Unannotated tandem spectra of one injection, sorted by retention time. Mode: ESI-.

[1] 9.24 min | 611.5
281.2 999
282.3 193
255.2 20

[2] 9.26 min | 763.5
763.5 999
126.9 83
529.3 37
329.3 15
530.3 15
255.2 13
301.2 12
330.3 12

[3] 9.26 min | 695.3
695.3 999
126.9 132
474.3 46

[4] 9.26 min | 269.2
269.2 999
268.2 39

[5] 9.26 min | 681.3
681.3 999
126.9 563
422.3 230

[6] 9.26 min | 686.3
641.6 999
312.3 833
126.9 680
686.5 652
281.3 513

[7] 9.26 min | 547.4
547.4 999
333.2 752
172.8 516
334.2 381
213.2 306
510.5 226
319.2 215

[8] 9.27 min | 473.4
473.4 999
387.3 314

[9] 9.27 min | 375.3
281.2 999

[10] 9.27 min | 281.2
281.2 999
279.2 10

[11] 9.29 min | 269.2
269.2 999
252.1 29

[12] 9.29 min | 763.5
763.5 999
126.9 75
161.1 46
207.0 24
301.2 22
225.0 20
283.3 16

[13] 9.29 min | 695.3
695.3 999
126.9 182

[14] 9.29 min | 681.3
126.9 999
681.3 436
145.0 103
189.0 100

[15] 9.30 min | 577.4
243.2 999
577.4 205
257.2 161
244.2 123
333.2 86
197.2 42
258.2 41
319.2 31
334.2 29
215.0 25
126.9 24
270.2 22

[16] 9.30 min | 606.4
606.4 999
126.9 75

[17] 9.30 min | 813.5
813.5 999
126.9 369
813.4 228

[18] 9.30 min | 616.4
616.4 999
126.9 367
601.4 318
363.2 282
616.5 282
531.4 229
282.3 223
281.2 183
614.4 124

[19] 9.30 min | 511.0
255.2 999
126.9 886
422.9 436
452.9 433
338.9 412
511.0 323
424.9 292
450.9 268
340.9 182
422.9 168

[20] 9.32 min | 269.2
269.2 999

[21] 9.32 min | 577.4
243.2 999
577.4 299
257.2 283
333.2 152
244.2 148
258.2 81
575.5 78
269.2 70
229.2 49
230.2 32
270.3 32
319.2 29
533.3 26
243.1 26

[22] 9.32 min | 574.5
574.5 999
126.9 309
243.2 167
269.3 106
269.2 60
257.2 55
241.2 50
348.2 44

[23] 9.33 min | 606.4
606.4 999
354.3 93
126.9 91
243.2 83

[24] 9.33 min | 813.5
813.5 999
126.9 341

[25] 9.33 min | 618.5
618.5 999
618.4 201
616.4 130
126.9 126
255.2 120
363.2 74
531.4 68
602.5 57

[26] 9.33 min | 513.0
126.9 999
255.2 630
424.9 278
452.9 278
450.9 255
422.9 251
340.9 210
256.2 205

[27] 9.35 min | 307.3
307.3 999
290.2 52

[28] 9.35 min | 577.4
243.2 999
257.2 358
577.4 345
333.2 128
349.2 128
229.2 121
244.2 86
227.2 78
575.5 67
258.2 61
319.2 47
577.4 47
270.3 45
533.4 39

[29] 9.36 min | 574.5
574.5 999
126.9 132
243.2 125
574.4 61
257.2 53
510.3 48
269.2 46

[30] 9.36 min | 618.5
618.5 999
618.4 569
363.2 228
531.4 180
601.5 177
126.9 106
126.9 90

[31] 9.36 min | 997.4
997.4 999
126.9 307
869.5 88

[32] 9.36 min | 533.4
473.4 999
213.2 659
126.9 658
474.4 322
533.4 232
319.2 228
214.2 166
533.3 127
199.2 116
475.4 91

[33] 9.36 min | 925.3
126.9 999
925.3 914
281.2 294

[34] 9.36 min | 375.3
281.2 999
337.2 821

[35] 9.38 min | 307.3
307.3 999

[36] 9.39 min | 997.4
997.4 999
126.9 275
869.5 99

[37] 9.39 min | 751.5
751.5 999
126.9 348

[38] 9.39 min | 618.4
618.4 999
618.5 312
531.4 42
616.4 38

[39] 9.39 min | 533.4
473.4 999
213.2 445
126.9 356
474.4 250
533.4 197
319.2 181
465.3 95
214.2 82
475.4 73
199.2 69
330.3 63
457.4 60
334.2 57
320.2 56

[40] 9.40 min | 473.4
473.4 999

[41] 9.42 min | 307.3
307.3 999
306.2 107

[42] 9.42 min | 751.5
751.5 999
126.9 338
751.4 223
212.1 120

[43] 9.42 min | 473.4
473.4 999

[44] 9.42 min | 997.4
997.4 999
126.9 477

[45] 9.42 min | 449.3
433.3 999
363.2 699
434.3 485
404.3 335
365.2 314

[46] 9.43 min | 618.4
618.4 999
363.2 255
618.5 229
601.4 156
532.4 153
602.4 147
381.2 71
600.3 71
616.5 71

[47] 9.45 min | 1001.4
1001.4 999
126.9 293
999.4 96
999.4 86

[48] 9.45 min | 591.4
257.2 999
591.4 308
126.9 228
258.2 186
349.2 83
333.2 80
259.2 49
533.3 34
243.2 29
241.2 27
283.3 24
113.0 23
173.7 23

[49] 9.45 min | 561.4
561.4 999
333.2 822
227.2 513
319.2 391
255.2 283
241.2 233
334.2 153
320.2 148
256.2 137
242.2 135
243.2 119

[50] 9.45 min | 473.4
473.4 999
473.0 191

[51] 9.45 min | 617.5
617.5 999
601.5 989
363.2 937
531.4 937
617.4 666
532.4 603
602.5 520
126.9 458

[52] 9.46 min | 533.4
473.4 999
126.9 518
474.4 301
533.4 238
475.4 69
533.4 47
213.2 45
214.2 45

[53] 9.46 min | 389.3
329.3 999

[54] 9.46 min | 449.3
433.3 999
363.2 985
434.3 349
364.2 335

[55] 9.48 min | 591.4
257.2 999
591.4 753
126.9 168
349.2 165
258.2 162
333.2 92
243.2 47
241.2 46
334.2 43
350.2 29
591.5 23
350.2 22

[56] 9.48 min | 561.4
561.4 999
333.2 728
319.2 645
241.2 495
255.2 426
227.2 389
239.2 182
320.2 180
334.2 175
242.2 128
307.2 123
256.2 106
388.6 98
501.4 93

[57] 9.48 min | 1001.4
1001.4 999
126.9 133
873.5 46
591.4 42
588.5 37

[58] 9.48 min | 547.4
213.2 999
547.4 711
333.2 225
227.2 191
214.2 185
547.4 58
255.2 55

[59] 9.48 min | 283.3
283.3 999
195.1 284

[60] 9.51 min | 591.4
591.4 999
257.2 380
349.2 357
241.2 173
258.2 90
126.9 84
350.2 48
243.2 46
242.2 31
363.2 25
333.2 23
591.5 14

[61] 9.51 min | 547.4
213.2 999
227.2 886
547.4 622
333.2 241
319.2 222
214.2 121
547.4 69
172.8 65
192.9 65
242.2 64
293.1 64
501.4 64
126.9 59

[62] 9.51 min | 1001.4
1001.4 999
126.9 153
873.5 104
591.4 62
592.1 37

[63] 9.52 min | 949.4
949.4 999
126.9 173
821.5 160
822.5 43
474.4 41

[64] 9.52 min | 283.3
283.3 999
282.3 493
283.3 191

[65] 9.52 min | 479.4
126.9 999

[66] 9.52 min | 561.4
561.4 999
333.2 934
255.2 774
227.2 720
319.2 508
256.2 434
239.2 279
132.2 254
320.2 221
540.3 188

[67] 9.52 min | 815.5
815.5 999
126.9 366
813.5 174

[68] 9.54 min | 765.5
765.5 999
529.3 10

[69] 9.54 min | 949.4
949.4 999
126.9 210
823.5 82

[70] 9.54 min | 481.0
481.0 999
126.9 251

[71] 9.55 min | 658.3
284.3 999

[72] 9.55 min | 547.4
547.4 999
213.2 754
227.2 699
333.2 217
214.2 175
319.2 122
216.8 117
241.2 111

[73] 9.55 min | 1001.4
1001.4 999
126.9 197
873.4 87

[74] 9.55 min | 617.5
363.2 999
531.4 899
601.4 856
602.4 441
533.4 420
617.5 397
532.4 375
364.2 370
365.2 337
601.5 304

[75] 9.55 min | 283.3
283.3 999
222.1 250

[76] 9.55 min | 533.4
473.4 999
474.4 273
475.4 140
219.1 79
126.9 71
533.4 54

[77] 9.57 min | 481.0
481.0 999
126.9 217

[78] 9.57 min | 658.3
126.9 999

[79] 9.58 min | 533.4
473.4 999
474.4 280
126.9 164
475.4 137
219.1 66
531.1 53
337.8 41

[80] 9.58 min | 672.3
284.3 999
126.9 913
468.2 689
254.1 637

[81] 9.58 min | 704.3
643.6 999
642.6 649
312.3 453
641.6 422

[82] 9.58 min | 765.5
765.5 999
225.0 5

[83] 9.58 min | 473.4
473.4 999

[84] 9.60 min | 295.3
295.3 999

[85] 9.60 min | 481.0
481.0 999
126.9 365
389.3 29
421.3 28

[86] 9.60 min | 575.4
575.4 999
333.2 790
241.2 477
334.2 148
321.2 106
575.4 106
227.2 94
333.2 82
351.2 75
573.4 69
294.3 49
563.7 49
239.2 45
242.2 45

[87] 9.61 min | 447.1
447.1 999
126.9 579
433.3 453

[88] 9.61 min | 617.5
363.2 999
531.4 773
601.4 365
617.5 293
364.2 283
532.4 264
602.5 259
602.4 255
533.4 197

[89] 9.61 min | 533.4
473.4 999
474.4 304
475.4 138
126.9 90
533.3 58
475.3 49

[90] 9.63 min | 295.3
295.3 999

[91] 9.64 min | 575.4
575.4 999
333.2 929
241.2 405
227.2 211
334.2 191
239.2 183
575.4 122
321.2 117
573.4 92
242.2 82
228.2 55
335.2 34
239.2 31
226.2 28

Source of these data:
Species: Asparagopsis taxiformis
Mass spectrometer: Bruker timsTOF
Study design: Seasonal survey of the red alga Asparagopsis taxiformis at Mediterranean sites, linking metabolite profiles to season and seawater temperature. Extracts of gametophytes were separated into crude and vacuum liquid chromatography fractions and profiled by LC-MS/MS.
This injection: time: Fall; sampling year: 2022; material: gametophyte thalli; fractiontype: H'; sample source: sample
Study: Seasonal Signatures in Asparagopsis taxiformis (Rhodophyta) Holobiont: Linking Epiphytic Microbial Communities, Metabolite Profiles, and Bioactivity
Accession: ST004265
